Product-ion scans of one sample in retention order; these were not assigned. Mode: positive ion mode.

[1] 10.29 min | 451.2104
strong (>30%): 413.264 350.215 425.789 396.244 384.207 302.143 414.311 449.133 147.114 261.328

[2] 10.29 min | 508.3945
strong (>30%): 506.473 318.819 210.116 264.262 499.362 264.095 254.250 269.086 383.049 268.301

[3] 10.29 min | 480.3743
strong (>30%): 172.122 298.312 402.803 420.483 460.858 185.969 256.298 247.155 413.259 478.244

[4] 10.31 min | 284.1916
strong (>30%): 266.277 266.310 109.102 171.121 200.250 201.907 238.755 135.052 156.159 92.032

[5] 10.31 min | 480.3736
strong (>30%): 256.260 133.984 470.314 256.895 480.366 226.955 436.454 217.035
medium (5-30%): 228.234 466.369

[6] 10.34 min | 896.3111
strong (>30%): 500.318 501.321
medium (5-30%): 875.553 818.555 724.491 894.606 650.611 226.951 893.429 794.548

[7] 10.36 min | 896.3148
strong (>30%): 500.321
medium (5-30%): 894.615 501.321 893.607 892.615 794.534 682.461 894.528 725.502 754.522

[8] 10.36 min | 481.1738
strong (>30%): 411.228 479.344 257.262 478.272 191.085 256.257 158.152 416.446 323.177 151.073

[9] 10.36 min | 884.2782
strong (>30%): 882.605 782.495 783.497 784.504 243.993 500.516 697.424 494.569 785.513 757.464

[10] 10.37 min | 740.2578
strong (>30%): 226.947 565.497 737.521 564.492 602.500 207.090 602.530 640.399 430.907 404.917

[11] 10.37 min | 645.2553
strong (>30%): 377.320 580.509 371.164 641.553 235.053 503.303 282.280 625.395 216.915 211.026

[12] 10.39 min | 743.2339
strong (>30%): 740.527 741.530 564.493 740.637 226.948
medium (5-30%): 741.471 670.363 67.978 565.496 740.381

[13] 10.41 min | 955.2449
strong (>30%): 699.356 953.669 466.532 226.951 709.392 952.640 457.141 109.106 659.366 793.562

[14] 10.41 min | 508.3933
strong (>30%): 270.324 505.363 506.468 156.186 494.506 499.350 341.353 381.292 506.570 308.696

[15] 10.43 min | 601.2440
strong (>30%): 598.887 282.286 276.307 554.530 583.548 316.242 596.561 510.378 586.624 598.515

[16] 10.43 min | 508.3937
strong (>30%): 226.958 439.152 256.307 506.399 242.287 373.222 441.247 489.888 437.240 506.557

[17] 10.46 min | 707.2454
strong (>30%): 705.471 435.227 466.538 405.223 423.218 559.359 703.610 158.964 704.581 447.272

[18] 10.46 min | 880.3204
strong (>30%): 500.525 226.954 794.501 782.488 698.432 780.491 784.496 213.961 670.410 783.497

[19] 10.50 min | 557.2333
strong (>30%): 538.519 246.221 555.571 539.523 553.391 553.877 247.225 352.898 266.278 419.307

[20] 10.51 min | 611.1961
strong (>30%): 200.950 609.449 609.485 543.855 577.382 546.485 570.384 579.373 485.301 467.764

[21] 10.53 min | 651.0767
strong (>30%): 578.287 648.570 649.444 649.522 226.949 579.288 649.565 648.452
medium (5-30%): 561.289 633.304

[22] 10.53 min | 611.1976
strong (>30%): 608.385 421.277 609.397 439.817 200.147 293.224 400.799 309.295 554.605 569.391

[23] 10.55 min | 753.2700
strong (>30%): 709.378 711.379 710.379
medium (5-30%): 712.379 751.526 713.383 750.637 693.340
weak (<5%): 695.348 423.262

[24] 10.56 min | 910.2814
strong (>30%): 908.609
medium (5-30%): 215.961 200.946 724.442 226.950 808.491 498.903 240.990 540.541 806.503

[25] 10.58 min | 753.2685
strong (>30%): 709.376 711.376 710.379 712.378
medium (5-30%): 751.532 713.368 693.340 750.686 262.255 695.338

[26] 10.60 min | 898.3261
strong (>30%): 502.333
medium (5-30%): 503.336 895.605 894.598 896.608 880.649 894.622 727.523 896.488 684.469

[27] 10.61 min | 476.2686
strong (>30%): 228.265 473.395 169.017 474.504 304.043 185.888 389.017 473.548 242.277 382.393

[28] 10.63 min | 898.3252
strong (>30%): 502.335
medium (5-30%): 503.339 896.603 895.621 894.611 226.949 726.508 782.542 430.916 466.527

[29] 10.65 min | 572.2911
strong (>30%): 570.468 569.312 569.486 570.319 569.563 569.370 336.920 192.074 243.059 432.838

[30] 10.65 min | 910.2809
strong (>30%): 908.610 226.951 907.657 213.964 526.535 782.491 808.521
medium (5-30%): 780.474 908.719 500.515

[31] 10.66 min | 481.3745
strong (>30%): 256.268 479.453 297.191 479.484 226.953 243.282 278.183 147.118 226.261 478.243

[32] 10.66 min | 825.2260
strong (>30%): 241.078 583.307 181.012 754.544 821.614 393.262 315.071 598.351 822.550 823.656

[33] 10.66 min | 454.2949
strong (>30%): 436.453
medium (5-30%): 394.440 437.457 245.102 254.281 346.654 440.218 227.109 395.455 452.385

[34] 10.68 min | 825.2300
strong (>30%): 583.313 823.538 181.009 807.508 822.590 753.555 822.546 315.072 625.346 226.950

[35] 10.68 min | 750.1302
strong (>30%): 709.379 710.379 711.380
medium (5-30%): 712.379 747.620 693.344 748.623 262.256 695.349 746.617

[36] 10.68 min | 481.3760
strong (>30%): 257.266 256.301 460.753 478.465 323.983 391.333 463.268 281.058 430.386 441.297

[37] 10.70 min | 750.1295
strong (>30%): 709.381 711.375 710.380
medium (5-30%): 712.380 748.625 746.618 747.622 736.600 746.841
weak (<5%): 693.336

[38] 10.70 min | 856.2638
strong (>30%): 757.475 554.476 754.468 755.483 694.601 522.589 226.953 670.412 282.275 854.575

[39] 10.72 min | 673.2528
strong (>30%): 669.473 670.490 671.552 602.520 669.946 670.586 671.500 603.511 670.529 671.710

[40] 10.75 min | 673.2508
strong (>30%): 200.955 319.216 670.522 640.446 637.457 670.387 671.431 661.956 120.083 417.243

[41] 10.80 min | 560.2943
strong (>30%): 558.527 284.294 558.485 494.454 516.511 531.792 553.918 416.429 516.335 543.355

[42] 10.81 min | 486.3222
strong (>30%): 417.439 416.425 483.541 417.411 433.285 416.374 483.569 226.950 257.266 484.421

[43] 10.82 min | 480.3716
strong (>30%): 256.263 477.444 441.298 478.457 478.529 477.312
medium (5-30%): 240.275 270.329 354.374 284.317

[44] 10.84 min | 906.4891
strong (>30%): 226.951 838.640 820.527 808.513 823.523 213.965 780.492 524.529 822.514 241.992

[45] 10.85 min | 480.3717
strong (>30%): 477.446 227.995 228.235 270.311 256.266 185.127 257.270 385.220 472.930 288.930

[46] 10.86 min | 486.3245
strong (>30%): 483.340 484.489 154.149 401.377 264.935 226.962 484.571 176.998 416.421 125.133

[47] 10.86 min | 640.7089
strong (>30%): 430.915 226.953 572.489 637.289 187.095 492.553 256.290 576.398 608.393 637.367

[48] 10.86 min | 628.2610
strong (>30%): 560.502 561.505
medium (5-30%): 608.437 426.239 592.370 626.456 226.954 340.354 537.272 557.470

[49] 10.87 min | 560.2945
strong (>30%): 558.482 557.436 136.061 558.540 444.455 484.415 362.379 416.443 142.938 173.077

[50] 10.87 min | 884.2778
strong (>30%): 783.501 500.522 785.504 882.590 782.497 784.500 215.960 213.966 501.519 880.651

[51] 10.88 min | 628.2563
strong (>30%): 560.501 561.500
medium (5-30%): 624.632 214.154 562.535 562.499 109.108 282.300 137.051 626.632

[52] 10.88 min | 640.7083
strong (>30%): 638.365 467.378 637.555 637.838 117.103 220.139 637.368 197.974 313.121 538.503

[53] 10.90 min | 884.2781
strong (>30%): 882.597 782.503 783.508 466.530 756.474 785.505 880.638
medium (5-30%): 500.513 796.483 198.936

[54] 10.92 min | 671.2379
strong (>30%): 319.223 283.260 667.454 669.471 669.516 668.116 560.504 668.505 243.183 667.785

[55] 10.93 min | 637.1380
strong (>30%): 362.925 226.952 430.913 537.264
medium (5-30%): 158.963 634.574 383.324 561.514 105.072 99.081

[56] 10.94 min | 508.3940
strong (>30%): 506.556 505.518 506.458 258.132 417.740 506.309 256.304 279.124 158.965 442.305

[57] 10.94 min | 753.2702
strong (>30%): 711.378 709.382 751.528
medium (5-30%): 750.593 710.383 226.955 216.927 523.337 497.314 693.365

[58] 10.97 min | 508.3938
strong (>30%): 460.377 371.169 291.167 226.949 109.104 473.870 505.753 284.326 242.293 256.301

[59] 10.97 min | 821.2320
strong (>30%): 753.549 754.549
medium (5-30%): 819.548 755.551 560.494 497.299 226.952 695.410 819.629 387.092

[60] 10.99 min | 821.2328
strong (>30%): 695.398 753.549 754.549 696.396
medium (5-30%): 683.397 819.633 755.554 818.632 583.303 649.492

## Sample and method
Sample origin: Cyanobacteria
Acquired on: maXis
Study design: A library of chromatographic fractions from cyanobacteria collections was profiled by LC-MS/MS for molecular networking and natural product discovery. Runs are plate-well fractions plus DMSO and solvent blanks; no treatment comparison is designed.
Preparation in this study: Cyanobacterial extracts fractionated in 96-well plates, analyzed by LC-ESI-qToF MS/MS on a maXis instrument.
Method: LC-ESI-qToF MS/MS, maXis
Data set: Cyanobacteria
Repository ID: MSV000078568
